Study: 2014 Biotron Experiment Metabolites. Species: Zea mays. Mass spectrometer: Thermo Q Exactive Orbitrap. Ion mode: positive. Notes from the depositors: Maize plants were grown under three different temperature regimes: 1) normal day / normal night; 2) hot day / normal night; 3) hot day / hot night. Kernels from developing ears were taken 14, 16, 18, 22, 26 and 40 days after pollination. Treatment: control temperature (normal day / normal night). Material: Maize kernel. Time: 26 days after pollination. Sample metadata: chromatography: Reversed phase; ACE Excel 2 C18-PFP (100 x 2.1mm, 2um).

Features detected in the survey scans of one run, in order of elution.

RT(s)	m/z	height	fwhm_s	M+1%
430	191.0572	1.4e5	3	-
430	83.5176	1.2e5	9	-
431	342.1762	3.1e5	3	16
431	117.0915	2.1e5	15	-
431	210.5514	1.7e5	4	33
431	182.0521	1.1e5	4	-
431	347.1314	7.5e5	4	15
431	134.0365	1.0e5	13	-
431	129.0550	8.4e4	51	-
431	261.1313	1.5e6	4	11
431	284.2067	1.2e6	4	11
431	239.1490	4.5e5	5	11
431	256.1758	2.0e5	5	-
431	130.0865	9.7e4	25	-
432	91.0282	9.9e5	4	-
433	178.1227	1.7e5	18	-
433	211.0967	8.5e4	3	-
433	91.0252	1.7e5	2	-
433	94.5463	1.7e5	5	-
433	143.1070	1.5e5	25	-
433	130.0654	1.2e5	13	-
434	183.0993	1.7e5	20	-
434	112.5201	1.0e5	5	-
434	114.0918	8.4e5	45	7
435	271.5628	8.2e4	3	-
435	70.0132	6.4e5	4	-
435	102.0611	2.1e5	4	-
435	197.5443	1.6e5	3	18
436	89.5072	1.2e6	5	-
436	102.0075	2.1e5	3	-
436	70.0131	6.1e5	1	-
437	94.5465	1.4e5	4	-
437	102.0559	8.1e4	3	-
437	123.0491	4.8e5	14	-
437	323.0737	2.0e5	4	13
438	89.5072	1.1e6	1	-
439	112.5201	8.7e4	4	-
439	179.0031	9.8e4	65	-
440	91.0282	9.6e5	8	-
440	91.0252	1.6e5	5	-
440	210.1098	1.6e5	10	-
440	83.5176	1.3e5	5	-
440	104.0090	8.2e4	176	-
440	166.0036	8.1e4	64	-
440	90.0089	8.8e4	4	-
440	187.1078	8.7e4	3	-
441	281.0991	1.1e5	4	-
441	70.0132	6.3e5	5	-
442	89.5073	1.2e6	4	-
442	91.0281	9.6e5	5	-
442	102.0455	2.7e5	7	-
443	102.0613	2.3e5	2	-
443	146.1178	2.6e5	5	-
443	223.0127	8.4e4	164	-
444	102.0075	2.3e5	1	-
444	183.9892	8.8e4	109	-
444	102.0558	8.5e4	5	-
445	113.0360	9.4e4	17	-
445	94.5462	2.1e5	10	-
445	83.5176	1.5e5	8	-
446	156.9909	8.1e4	158	-
446	70.0132	5.9e5	10	-
446	283.1755	2.5e5	4	14
446	305.1568	1.2e6	4	12
446	328.2328	5.5e5	4	16
446	300.2021	4.3e5	3	12
446	285.5601	9.0e4	4	-
447	136.0621	9.5e4	6	-
447	148.0343	9.2e4	206	-
447	255.9443	8.7e4	179	-
449	82.0199	8.7e4	10	-
449	94.5468	1.9e5	16	-
450	91.0252	1.6e5	5	-
450	113.0361	1.1e5	5	-
450	233.9665	9.3e4	111	-
451	225.1099	2.1e5	15	-
451	91.0282	9.0e5	10	-
451	301.1193	2.1e5	4	-
451	141.0913	8.2e4	52	-
451	102.0233	2.4e5	6	-
451	192.1385	2.2e5	9	-
452	82.0229	3.9e5	67	-
452	102.0562	1.1e5	6	-
452	149.0419	2.4e5	4	-
452	102.0620	2.3e5	2	-
452	353.0841	1.0e5	4	-
453	102.0123	1.1e5	3	-
453	112.5201	9.6e4	10	-
453	89.5073	1.2e6	4	-
453	102.0070	2.5e5	3	-
453	208.0947	1.2e5	15	-
454	91.0252	1.4e5	5	-
454	102.0560	9.1e4	6	-
454	89.5072	1.2e6	2	-
454	102.0609	1.9e5	2	-
454	130.5093	6.2e5	221	-
454	345.1311	9.2e4	3	-
454	113.0359	8.9e4	2	-
455	245.5601	6.9e5	4	19
455	208.0606	6.7e5	4	10
455	113.0966	1.1e5	6	-
455	387.1399	8.9e4	4	-
455	393.0982	2.0e5	4	-
455	83.5176	1.4e5	6	-
455	112.5201	9.6e4	1	-
455	102.0618	2.4e5	2	-
455	187.5600	2.0e5	4	19
455	197.9929	1.2e5	193	-
455	317.1206	1.1e5	4	-
456	225.0469	1.5e6	5	19
456	392.0947	1.1e6	4	-
456	202.5653	1.7e5	4	17
456	233.0331	1.6e5	5	27
456	253.5466	8.8e4	4	-
456	70.0133	5.8e5	4	-
456	102.0079	1.9e5	5	-
456	94.5464	1.7e5	4	-
457	113.0362	1.2e5	3	-
457	203.5460	1.1e5	4	-
457	102.0234	2.4e5	5	-
458	150.1279	9.2e4	18	-
458	349.1831	4.7e5	4	17
458	344.2280	2.9e5	4	18
458	372.2589	1.8e5	4	17
459	327.2011	9.8e4	4	-
459	89.5074	1.2e6	5	-
459	218.9845	3.1e5	206	-
459	123.0408	1.3e5	220	-
460	112.5201	8.2e4	3	-
460	70.0133	5.8e5	4	-
460	72.0817	3.7e5	244	-
460	265.1546	3.0e5	4	14
460	94.5464	2.1e5	7	-
460	287.1364	2.5e5	4	15
460	91.0252	1.3e5	5	-
461	241.0602	4.8e5	3	22
461	383.0949	4.2e5	3	20
461	180.0995	2.7e5	19	11
461	199.0603	1.6e5	3	-
461	220.5467	1.2e5	3	-
461	82.0198	8.5e4	14	-
462	102.0069	2.6e5	6	-
462	194.1753	2.4e5	11	-
462	102.0229	1.8e5	4	-
462	89.5073	1.3e6	6	-
462	158.1178	1.4e5	19	-
462	83.5176	1.4e5	3	-
462	102.0567	9.6e4	9	-
462	135.0625	1.6e5	10	-
462	416.1338	1.3e5	4	-
462	317.1205	8.3e4	5	-
463	263.5653	8.9e4	4	-
463	117.0915	8.8e4	14	-
463	192.0963	1.4e5	3	-
463	70.0132	5.1e5	2	-
463	156.0424	2.4e5	65	-
463	94.5469	1.9e5	7	-
463	187.5600	1.4e5	4	-
463	257.1263	1.2e5	4	-
464	207.1101	6.2e5	4	-
464	235.1444	1.3e5	4	-
464	190.0833	1.4e5	4	-
464	112.5201	9.2e4	5	-
464	73.0657	9.0e4	11	-
465	209.1195	8.7e5	4	4
465	113.0362	1.6e5	15	-
466	173.0302	1.2e6	210	-
466	154.9903	8.5e5	237	5
466	227.9828	2.4e5	176	-
466	102.0125	1.1e5	6	-
466	266.1208	9.6e4	4	-
466	361.1470	9.3e4	5	-
466	209.5731	2.1e5	3	24
466	89.5044	8.7e4	6	-
466	204.1021	1.0e5	4	-
467	102.0078	2.6e5	3	-
467	83.5176	1.6e5	3	-
467	146.0388	1.2e5	185	-
467	90.0089	8.1e4	4	-
468	89.5072	1.2e6	2	-
468	102.0070	2.6e5	2	-
468	215.1256	1.4e5	8	-
468	138.4954	1.0e5	147	-
468	70.0132	5.3e5	9	-
469	393.2089	2.6e5	3	20
469	91.0281	8.7e5	7	-
469	102.0077	2.3e5	1	-
469	388.2543	1.9e5	4	20
469	91.0252	1.4e5	4	-
469	416.2849	1.0e5	4	-
469	89.5072	1.3e6	4	-
469	102.0457	2.5e5	8	-
469	91.5051	8.7e4	29	-
470	102.0616	2.6e5	4	-
470	102.0553	9.2e4	5	-
471	104.5325	1.5e5	51	-
471	237.5516	1.2e5	4	-
471	376.0790	1.3e5	4	-
471	360.1057	1.5e6	4	18
471	229.5656	1.1e6	4	21
